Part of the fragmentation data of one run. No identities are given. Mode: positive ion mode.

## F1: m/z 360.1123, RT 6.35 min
[
* 113.133 [100]
]

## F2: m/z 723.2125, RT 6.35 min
[
* 368.211 [6]
* 511.151 [9]
* 545.281 [6]
* 563.207 [18]
* 581.222 [9]
* 583.118 [6]
* 647.199 [9]
* 665.227 [16]
* 687.251 [31]
* 688.287 [13]
* 705.218 [100]
* 706.255 [27]
* 714.826 [8]
* 721.188 [6]
]

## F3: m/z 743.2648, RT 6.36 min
[
* 225.052 [17]
* 511.233 [9]
* 563.222 [14]
* 581.251 [23]
* 582.235 [9]
* 683.130 [9]
* 687.199 [25]
* 688.318 [18]
* 705.224 [49]
* 706.245 [29]
* 723.193 [100]
* 724.264 [63]
* 725.275 [15]
* 741.235 [12]
]

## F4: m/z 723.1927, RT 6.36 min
[
* 206.761 [4]
* 493.192 [6]
* 511.130 [7]
* 549.228 [7]
* 563.293 [7]
* 564.229 [7]
* 567.263 [5]
* 581.150 [11]
* 582.268 [4]
* 669.122 [5]
* 687.212 [31]
* 688.222 [16]
* 705.240 [100]
* 706.281 [55]
]

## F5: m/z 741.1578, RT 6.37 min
[
* 225.137 [14]
* 493.098 [7]
* 511.151 [7]
* 517.271 [7]
* 529.117 [10]
* 545.292 [6]
* 563.259 [14]
* 581.185 [23]
* 669.206 [7]
* 683.284 [7]
* 687.218 [29]
* 705.183 [52]
* 723.167 [100]
* 724.250 [16]
]

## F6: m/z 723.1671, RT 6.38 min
[
* 369.096 [3]
* 492.991 [3]
* 495.265 [3]
* 511.158 [7]
* 563.185 [8]
* 567.322 [4]
* 581.280 [7]
* 665.109 [3]
* 669.244 [5]
* 687.264 [27]
* 703.290 [3]
* 705.170 [100]
* 706.335 [11]
* 721.468 [4]
]

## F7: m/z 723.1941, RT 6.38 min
[
* 225.085 [6]
* 511.124 [10]
* 563.210 [16]
* 564.221 [7]
* 581.233 [7]
* 583.137 [7]
* 647.364 [11]
* 664.754 [7]
* 665.362 [15]
* 687.266 [35]
* 688.252 [8]
* 705.147 [100]
* 706.257 [25]
* 721.280 [6]
]

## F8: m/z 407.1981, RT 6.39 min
[
* 360.129 [100]
* 361.196 [27]
* 362.301 [3]
* 405.316 [6]
]

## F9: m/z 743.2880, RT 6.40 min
[
* 225.084 [20]
* 511.278 [8]
* 529.232 [9]
* 563.161 [13]
* 581.123 [21]
* 582.197 [11]
* 687.302 [26]
* 688.296 [13]
* 705.246 [45]
* 706.206 [25]
* 723.268 [100]
* 724.202 [58]
* 725.236 [13]
* 741.355 [11]
]

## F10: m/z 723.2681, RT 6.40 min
[
* 225.092 [4]
* 511.121 [6]
* 513.171 [5]
* 545.272 [5]
* 549.292 [8]
* 563.205 [11]
* 567.175 [5]
* 581.242 [9]
* 669.291 [6]
* 687.194 [36]
* 688.247 [14]
* 704.578 [5]
* 705.213 [100]
* 706.278 [60]
]

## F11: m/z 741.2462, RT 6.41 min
[
* 225.051 [12]
* 493.164 [7]
* 511.169 [8]
* 529.185 [8]
* 545.202 [6]
* 563.151 [13]
* 581.053 [17]
* 669.387 [6]
* 683.213 [8]
* 687.270 [25]
* 705.291 [48]
* 706.305 [6]
* 723.231 [100]
* 724.236 [14]
]

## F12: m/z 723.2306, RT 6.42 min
[
* 357.006 [3]
* 495.174 [3]
* 511.051 [8]
* 545.313 [5]
* 549.322 [6]
* 563.300 [13]
* 581.103 [7]
* 665.198 [4]
* 669.178 [6]
* 687.195 [26]
* 688.279 [5]
* 703.337 [3]
* 705.187 [100]
* 706.307 [14]
]

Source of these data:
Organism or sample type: Natranaeroarchaeum aerophilus
MS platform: LTQ XL
Setting: hypersaline lake isolate
Material: archaeal biomass lipid extract
Dataset: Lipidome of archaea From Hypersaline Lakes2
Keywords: amylolytic natronoarchaea, sulfur-respiring haloarchaea, hypersaline lakes, lipids, archaea
